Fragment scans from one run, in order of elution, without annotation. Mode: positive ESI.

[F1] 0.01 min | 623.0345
(331.9524, 5.29); (351.9619, 5.01); (393.9723, 10.57); (413.9757, 6.38); (415.9734, 8.32); (455.9871, 9.68); (475.9943, 12.30); (477.9904, 24.14); (478.9879, 3.77); (540.0067, 76.18); (541.0101, 9.18); (558.0161, 20.45); (623.0331, 100.00)

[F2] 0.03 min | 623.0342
(331.9532, 7.60); (351.9606, 5.11); (353.9601, 3.95); (393.9707, 19.33); (413.9778, 8.88); (415.9730, 7.98); (455.9873, 15.69); (457.9799, 3.74); (475.9936, 14.80); (477.9897, 32.42); (478.9902, 3.83); (540.0060, 97.64); (541.0096, 9.35); (558.0172, 25.83); (559.0157, 4.06); (623.0317, 100.00)

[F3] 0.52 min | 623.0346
(289.9417, 3.57); (331.9526, 5.06); (351.9614, 4.76); (393.9721, 9.09); (413.9781, 5.12); (415.9688, 7.05); (455.9895, 9.08); (475.9958, 10.89); (477.9895, 20.78); (540.0063, 70.70); (541.0081, 5.44); (558.0170, 22.78); (623.0324, 100.00)

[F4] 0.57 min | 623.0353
(331.9547, 5.83); (351.9616, 5.53); (393.9698, 14.38); (413.9765, 9.06); (415.9723, 8.36); (455.9860, 13.46); (475.9955, 14.97); (477.9896, 29.68); (540.0059, 81.11); (541.0091, 10.32); (558.0168, 22.74); (559.0233, 4.01); (623.0334, 100.00)

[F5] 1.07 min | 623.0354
(269.9377, 4.47); (331.9548, 4.88); (351.9608, 5.26); (353.9529, 3.90); (393.9690, 15.08); (395.9687, 4.04); (413.9763, 6.09); (415.9721, 5.23); (455.9863, 14.37); (457.9849, 6.02); (475.9930, 16.74); (477.9887, 29.42); (540.0071, 77.22); (541.0073, 9.50); (558.0170, 23.73); (623.0306, 100.00)

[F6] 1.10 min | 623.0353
(351.9593, 4.24); (353.9603, 3.79); (393.9720, 12.94); (413.9791, 8.22); (415.9746, 9.02); (455.9883, 10.85); (457.9851, 4.47); (475.9944, 13.21); (477.9885, 25.60); (540.0059, 68.98); (541.0046, 8.26); (558.0167, 22.02); (623.0319, 100.00)

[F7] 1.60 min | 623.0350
(289.9427, 5.54); (331.9523, 4.76); (351.9585, 3.92); (353.9534, 4.26); (393.9723, 10.88); (395.9669, 3.68); (413.9754, 9.16); (415.9691, 9.59); (455.9871, 13.43); (475.9930, 13.70); (477.9901, 31.63); (478.9936, 3.89); (540.0066, 66.96); (541.0074, 9.00); (558.0165, 25.36); (623.0324, 100.00)

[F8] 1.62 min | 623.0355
(289.9407, 4.02); (290.9265, 3.84); (331.9532, 4.64); (351.9597, 7.64); (393.9733, 14.15); (395.9698, 3.60); (413.9776, 10.09); (415.9720, 10.07); (455.9883, 14.46); (457.9875, 4.70); (475.9934, 15.53); (477.9882, 32.44); (540.0060, 76.21); (541.0100, 12.38); (558.0153, 34.86); (559.0228, 3.97); (623.0309, 100.00)

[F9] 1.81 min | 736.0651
(115.0380, 10.53); (245.0031, 6.66); (644.0109, 100.00); (645.0146, 14.04); (695.9526, 5.22)

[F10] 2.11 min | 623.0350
(125.9914, 5.04); (331.9537, 8.26); (351.9636, 5.89); (393.9716, 17.88); (413.9799, 6.77); (415.9719, 15.87); (455.9878, 14.39); (457.9838, 6.66); (475.9968, 13.39); (477.9884, 33.24); (540.0065, 83.10); (541.0078, 9.04); (558.0172, 28.17); (623.0317, 100.00)

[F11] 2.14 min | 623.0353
(311.9468, 4.43); (331.9546, 4.82); (333.9485, 3.70); (393.9700, 19.78); (413.9751, 9.89); (415.9720, 12.71); (455.9874, 12.78); (457.9802, 3.68); (475.9948, 14.07); (477.9889, 32.72); (478.9886, 5.45); (540.0071, 85.01); (541.0146, 9.68); (558.0158, 27.18); (623.0318, 100.00)

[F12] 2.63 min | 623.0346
(331.9531, 5.75); (351.9619, 5.76); (393.9725, 16.83); (413.9778, 8.99); (415.9707, 10.78); (455.9858, 12.15); (457.9761, 4.44); (475.9923, 17.77); (477.9893, 27.34); (478.9866, 4.67); (540.0063, 86.36); (541.0067, 9.13); (558.0152, 24.71); (623.0334, 100.00)

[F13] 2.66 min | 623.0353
(291.9423, 3.95); (331.9524, 8.18); (351.9590, 7.23); (353.9547, 3.82); (393.9698, 13.75); (413.9752, 11.93); (415.9703, 13.01); (455.9871, 13.71); (475.9913, 19.82); (477.9894, 28.28); (540.0059, 83.20); (541.0087, 9.19); (558.0184, 27.66); (623.0302, 100.00)

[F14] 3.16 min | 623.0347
(289.9398, 4.85); (331.9552, 9.98); (351.9632, 5.72); (353.9595, 3.79); (373.9625, 3.84); (393.9697, 17.07); (413.9762, 11.14); (415.9699, 10.74); (455.9874, 10.77); (457.9848, 4.97); (475.9947, 15.35); (477.9912, 30.12); (478.9873, 3.87); (540.0063, 88.56); (541.0087, 13.23); (558.0181, 27.06); (559.0205, 4.64); (623.0315, 100.00)

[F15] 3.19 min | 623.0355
(289.9444, 3.99); (331.9532, 6.66); (393.9711, 15.58); (413.9776, 10.20); (415.9726, 10.74); (455.9869, 13.04); (475.9945, 14.52); (477.9915, 32.41); (478.9896, 4.25); (540.0067, 79.36); (541.0098, 8.29); (558.0161, 22.28); (623.0317, 100.00)

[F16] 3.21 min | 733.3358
(302.0975, 4.70); (389.1323, 16.04); (445.2560, 12.54); (561.1842, 5.82); (574.3019, 7.91); (575.2939, 4.70); (632.3100, 5.22); (633.3002, 4.63); (644.0080, 100.00); (645.0161, 9.41); (645.3452, 11.12); (653.9075, 4.40); (708.2505, 7.09); (709.2546, 4.55); (724.3174, 6.87); (724.8196, 12.39); (725.3199, 5.60); (733.3284, 25.59)

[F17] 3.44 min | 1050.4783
(418.1883, 11.40); (489.2309, 12.39); (490.2350, 6.37); (544.2436, 6.73); (562.2507, 8.35); (605.2851, 6.29); (615.2972, 7.90); (633.2874, 7.90); (634.2922, 5.12); (762.3313, 18.49); (763.3303, 11.58); (819.3507, 6.46); (858.3352, 5.57); (876.3660, 9.25); (877.3824, 7.90); (1014.4310, 6.64); (1032.4666, 9.78); (1050.4750, 100.00)

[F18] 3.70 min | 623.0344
(289.9457, 3.48); (331.9538, 5.28); (351.9583, 5.74); (393.9728, 12.98); (413.9760, 7.41); (415.9745, 10.55); (455.9879, 13.45); (457.9808, 3.64); (475.9933, 15.62); (477.9901, 28.03); (478.9863, 3.67); (540.0068, 81.09); (541.0089, 8.10); (558.0153, 24.21); (623.0314, 100.00)

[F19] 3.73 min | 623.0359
(120.0819, 3.63); (125.9926, 3.47); (291.9396, 3.58); (331.9517, 6.05); (351.9622, 4.78); (393.9688, 16.43); (413.9767, 8.70); (415.9743, 9.35); (455.9899, 13.70); (457.9840, 4.51); (475.9966, 18.60); (477.9893, 32.00); (540.0052, 78.55); (541.0084, 7.89); (558.0164, 28.12); (623.0317, 100.00)

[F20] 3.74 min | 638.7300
(120.0818, 8.29); (121.0841, 2.86); (166.0916, 2.42); (448.1415, 3.34); (482.6609, 2.30); (483.1487, 3.05); (484.1625, 2.12); (505.1675, 2.57); (524.2685, 3.05); (534.6817, 2.19); (543.1835, 2.30); (565.1892, 8.85); (566.2010, 2.79); (617.3516, 2.23); (629.7084, 4.09); (630.1989, 4.13); (630.7118, 3.83); (638.7237, 100.00)

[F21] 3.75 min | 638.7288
(120.0808, 7.65); (366.1115, 3.31); (382.1761, 4.16); (512.8673, 2.82); (542.1910, 4.34); (556.1884, 5.06); (556.6789, 3.22); (565.1889, 11.23); (565.6985, 10.78); (602.0273, 4.29); (616.2203, 2.91); (622.0229, 2.95); (630.2103, 3.04); (638.7256, 100.00)

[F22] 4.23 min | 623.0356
(125.9919, 4.80); (289.9432, 4.30); (331.9525, 5.16); (351.9597, 7.35); (393.9714, 19.53); (413.9775, 7.41); (415.9703, 7.97); (455.9884, 14.11); (457.9868, 4.59); (475.9947, 15.26); (477.9898, 27.98); (478.9887, 5.00); (540.0062, 83.99); (541.0079, 12.86); (558.0172, 29.36); (623.0323, 100.00)

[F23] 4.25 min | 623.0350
(289.9435, 4.22); (331.9560, 4.97); (351.9611, 4.29); (352.9453, 4.49); (373.9600, 4.78); (393.9698, 12.70); (413.9766, 10.69); (415.9729, 11.77); (455.9903, 12.82); (457.9855, 4.55); (475.9953, 14.20); (477.9898, 30.66); (540.0059, 83.42); (541.0084, 6.55); (558.0180, 22.78); (623.0305, 100.00)

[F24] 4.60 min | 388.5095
(165.0695, 23.12); (166.0781, 45.61); (167.0808, 8.49); (188.9226, 2.28); (193.0736, 2.89); (201.0472, 100.00); (202.0499, 17.27); (203.0446, 19.45); (227.9220, 2.71); (270.9159, 2.64)

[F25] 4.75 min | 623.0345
(331.9538, 8.37); (351.9606, 4.99); (393.9685, 11.74); (413.9775, 8.16); (415.9734, 10.29); (455.9907, 9.49); (457.9838, 5.30); (475.9930, 18.33); (477.9900, 23.68); (478.9927, 4.86); (540.0058, 81.58); (541.0086, 6.99); (558.0176, 21.14); (623.0309, 100.00)

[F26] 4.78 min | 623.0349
(289.9421, 3.62); (331.9550, 9.16); (351.9589, 4.71); (393.9720, 12.88); (413.9806, 9.88); (415.9716, 9.46); (455.9869, 15.49); (457.9807, 4.23); (475.9912, 13.37); (477.9883, 29.18); (478.9805, 3.59); (540.0065, 78.24); (541.0117, 9.71); (558.0161, 26.60); (623.0327, 100.00)

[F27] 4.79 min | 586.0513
(269.1255, 5.85); (282.1112, 15.44); (285.1242, 55.71); (286.1318, 23.69); (287.1358, 10.94); (288.1464, 5.25); (299.1385, 100.00); (300.1404, 12.37); (301.1519, 9.89); (457.1791, 5.55); (490.2171, 7.65); (496.2207, 4.57); (508.2189, 6.00); (509.2370, 6.67); (550.2368, 7.57); (568.2454, 28.34); (569.2393, 16.71); (570.2565, 6.30)

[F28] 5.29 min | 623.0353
(289.9447, 4.77); (331.9535, 7.23); (351.9599, 6.09); (393.9721, 16.37); (411.9731, 3.61); (413.9754, 10.52); (415.9730, 11.03); (455.9891, 17.13); (457.9821, 6.86); (475.9959, 18.67); (477.9906, 32.45); (540.0050, 81.42); (541.0089, 9.39); (558.0161, 26.62); (623.0328, 100.00)

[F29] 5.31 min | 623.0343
(125.9915, 3.88); (291.9406, 3.78); (331.9573, 7.34); (351.9615, 3.70); (353.9550, 5.07); (393.9704, 17.11); (413.9778, 8.19); (415.9713, 10.77); (455.9885, 12.21); (457.9852, 5.43); (475.9924, 16.48); (477.9909, 31.43); (478.9898, 6.12); (540.0056, 80.02); (541.0114, 7.97); (558.0188, 24.09); (559.0183, 4.02); (623.0322, 100.00)

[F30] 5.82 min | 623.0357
(289.9450, 6.26); (331.9553, 6.53); (351.9609, 6.74); (393.9726, 11.82); (413.9797, 9.40); (415.9706, 11.74); (455.9893, 15.49); (457.9791, 3.95); (475.9953, 18.21); (477.9926, 32.19); (478.9877, 5.00); (540.0066, 92.20); (541.0073, 10.47); (558.0171, 25.52); (623.0313, 100.00)

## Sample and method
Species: Homo sapiens
MS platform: maXis
This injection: material: blood serum; clinical group: inflammatory bowel disease
Title: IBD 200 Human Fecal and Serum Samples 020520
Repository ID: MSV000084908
